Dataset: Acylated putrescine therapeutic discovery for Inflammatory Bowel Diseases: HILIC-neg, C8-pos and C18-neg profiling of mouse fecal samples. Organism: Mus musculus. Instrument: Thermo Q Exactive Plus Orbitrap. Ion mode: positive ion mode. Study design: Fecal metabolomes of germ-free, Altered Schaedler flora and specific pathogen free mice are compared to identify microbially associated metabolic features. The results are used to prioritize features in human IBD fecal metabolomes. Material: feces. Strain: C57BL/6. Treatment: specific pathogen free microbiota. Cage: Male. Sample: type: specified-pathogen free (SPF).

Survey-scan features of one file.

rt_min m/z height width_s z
5.05 435.347 6.3e5 8 1
5.06 317.179 1.9e6 5 -
5.06 617.385 1.1e6 3 1
5.06 480.308 1.0e6 5 1
5.06 595.403 8.4e5 3 -
5.06 385.166 7.0e5 6 1
5.06 266.172 6.9e5 6 1
5.06 317.188 3.9e5 3 1
5.06 614.428 3.9e5 6 2
5.07 601.419 8.4e5 2 1
5.07 623.402 4.9e5 3 1
5.07 724.491 3.5e5 6 2
5.07 318.182 4.2e5 5 -
5.07 596.406 3.8e5 3 1
5.08 511.520 1.2e6 4 1
5.08 533.502 4.1e5 3 1
5.08 469.346 1.5e6 5 1
5.08 748.004 4.4e5 5 2
5.09 354.336 7.7e5 6 1
5.09 287.305 4.8e5 6 1
5.09 455.334 1.5e6 4 1
5.09 413.303 7.5e5 7 1
5.09 428.373 7.4e5 4 1
5.09 491.327 6.3e5 4 1
5.09 440.291 5.0e5 9 -
5.09 423.289 4.9e5 7 1
5.09 463.282 4.3e5 7 1
5.10 309.278 1.0e6 5 1
5.11 423.325 6.9e5 5 -
5.12 327.289 1.1e6 5 1
5.12 349.271 5.9e5 5 1
5.12 770.016 4.1e5 6 2
5.13 325.273 7.9e5 5 1
5.13 270.279 7.7e5 4 1
5.13 608.522 5.2e5 5 -
5.14 673.980 8.6e5 6 -
5.14 717.503 5.8e5 6 2
5.15 431.351 1.5e6 6 1
5.15 466.389 7.8e5 8 -
5.15 651.966 1.1e6 5 -
5.15 449.302 9.3e5 5 1
5.16 695.491 7.9e5 6 2
5.16 674.483 3.7e5 6 -
5.16 407.315 1.7e6 4 1
5.17 651.465 1.4e6 5 -
5.17 441.299 8.7e5 8 -
5.17 607.439 8.4e5 4 -
5.17 401.341 6.4e5 3 -
5.17 403.281 3.8e5 3 -
5.17 480.344 2.1e6 4 1
5.17 629.452 1.3e6 5 2
5.17 379.261 1.2e6 3 1
5.17 673.478 1.1e6 6 -
5.17 585.426 5.5e5 5 2
5.17 709.539 1.1e6 2 1
5.17 480.316 6.4e5 3 -
5.17 483.223 6.1e5 2 1
5.17 485.271 5.7e5 2 -
5.17 397.273 4.6e5 3 -
5.18 421.253 1.2e6 3 1
5.18 652.468 5.1e5 5 -
5.18 726.603 4.5e5 2 -
5.18 452.373 4.5e5 4 -
5.18 727.599 1.9e6 4 1
5.18 700.589 1.2e6 3 1
5.18 387.325 1.1e6 4 -
5.18 381.299 6.9e5 3 -
5.18 399.326 4.8e5 4 -
5.18 534.031 3.7e5 3 3
5.18 479.316 3.6e5 2 -
5.19 543.365 3.8e5 2 -
5.19 357.280 1.3e6 9 -
5.19 444.347 6.1e5 3 1
5.19 460.342 4.8e5 2 -
5.19 410.313 4.1e5 5 -
5.19 643.450 3.7e5 2 -
5.20 338.341 8.1e5 15 -
5.20 709.510 6.6e5 1 -
5.20 669.548 6.4e5 2 -
5.20 331.197 5.3e5 2 -
5.20 429.252 1.4e6 9 -
5.21 813.500 4.9e5 2 -
5.21 313.243 1.1e6 2 -
5.21 747.519 6.4e5 2 -
5.21 678.563 5.3e5 3 -
5.21 712.513 1.6e6 6 -
5.21 370.243 1.6e6 6 -
5.21 759.528 1.4e6 6 1
5.21 1043.788 1.1e6 6 -
5.22 699.504 4.6e5 3 -
5.23 762.503 1.3e6 4 -
5.23 356.275 1.0e6 3 -
5.23 715.516 9.4e5 6 -
5.24 651.536 1.8e6 3 -
5.24 526.314 1.3e6 4 -
5.24 637.305 1.2e6 4 -
5.24 669.547 1.1e6 3 -
5.24 1037.770 1.3e6 3 -
5.24 685.029 8.6e5 2 -
5.25 314.261 1.0e6 4 -
5.25 707.502 9.4e5 7 -
5.25 689.583 9.5e5 3 -
5.25 289.274 8.2e5 5 -
5.26 351.319 1.6e6 6 -
5.26 409.309 1.8e6 10 -
5.26 444.347 9.4e5 2 -
5.27 363.329 1.9e6 6 -
5.27 375.311 1.9e6 6 -
5.27 353.283 1.7e6 3 -
5.27 443.315 1.6e6 3 -
5.27 760.532 7.7e5 2 -
5.27 282.279 1.8e6 5 -
5.27 416.239 5.8e5 3 -
5.28 652.539 5.4e5 2 -
5.28 700.589 9.8e5 4 -
5.28 518.371 5.0e5 4 -
5.28 533.028 3.8e5 3 -
5.29 331.125 5.0e5 1 -
5.29 389.326 1.0e6 5 -
5.29 356.275 6.7e5 3 -
5.29 371.295 6.7e5 3 -
5.29 480.316 6.5e5 3 -
5.29 371.238 4.0e5 4 -
5.29 421.253 1.4e6 4 -
5.30 628.498 6.2e5 4 -
5.30 578.436 4.5e5 5 -
5.30 387.326 1.1e6 5 -
5.30 703.001 7.3e5 6 2
5.31 551.212 4.7e5 2 -
5.31 353.237 3.5e5 6 -
5.31 455.315 6.5e5 4 -
5.31 677.551 6.2e5 2 -
5.31 672.525 4.7e5 2 -
5.31 503.695 4.0e5 3 -
5.31 279.232 3.7e5 2 -
5.32 341.295 1.4e6 3 -
5.32 566.348 1.1e6 3 -
5.32 584.473 9.7e5 3 1
5.32 726.604 6.6e5 4 -
5.32 489.354 6.2e5 1 3
5.32 737.608 4.0e5 2 -
5.32 769.041 3.8e5 4 -
5.32 658.473 1.1e6 7 2
5.32 724.512 7.8e5 5 2
5.32 541.450 4.4e5 3 -
5.32 497.425 3.8e5 3 -
5.32 303.289 3.6e5 4 -
5.33 738.605 1.9e6 2 1
5.33 553.379 5.2e5 5 -
5.33 423.288 3.5e5 5 -
5.33 452.394 1.2e6 4 -
5.33 506.360 8.5e5 4 -
5.33 441.252 4.1e5 3 -
5.33 614.447 4.0e5 5 -
5.33 735.575 2.0e6 3 1
5.33 414.338 1.2e6 4 1
5.33 395.256 1.2e6 4 1
5.33 540.447 1.1e6 4 -
5.33 496.420 1.1e6 4 -
5.33 364.342 3.9e5 4 -
5.33 340.393 3.6e5 3 -
5.34 283.263 1.9e6 4 1
5.34 393.336 1.8e6 4 1
5.34 702.499 7.8e5 7 -
5.34 489.020 4.0e5 3 -
5.34 680.486 1.5e6 5 2
5.34 655.488 1.1e6 5 1
5.34 728.603 9.5e5 2 1
5.34 399.327 7.3e5 3 -
5.34 413.342 4.9e5 4 -
5.34 453.398 4.1e5 4 -
5.35 753.615 2.1e6 2 1
5.35 742.563 1.1e6 3 -
5.35 408.368 7.2e5 6 1
5.35 752.619 5.9e5 3 -
5.35 779.631 5.9e5 2 1
5.36 314.305 1.1e6 3 1
5.36 1081.824 6.3e5 2 -
5.36 733.518 5.9e5 4 1
5.36 1055.809 5.7e5 2 1
5.36 843.559 5.0e5 4 -
5.36 385.346 4.8e5 4 -
5.36 465.317 4.1e5 4 -
5.37 351.229 2.0e6 3 1
5.37 427.389 7.9e5 4 1
5.37 483.255 3.5e5 3 -
5.37 419.293 1.8e6 3 1
5.37 464.313 1.5e6 4 -
5.37 378.266 1.2e6 5 -
5.37 649.471 1.2e6 5 1
5.37 404.281 8.6e5 3 -
5.37 392.281 6.7e5 3 -
5.37 389.305 6.6e5 5 -
5.37 636.460 6.6e5 7 2
5.37 349.211 6.4e5 4 1
5.37 675.486 5.9e5 4 1
5.37 457.239 5.4e5 3 1
5.37 929.711 5.0e5 2 1
5.37 365.200 4.8e5 7 -
5.38 337.205 7.0e5 5 -
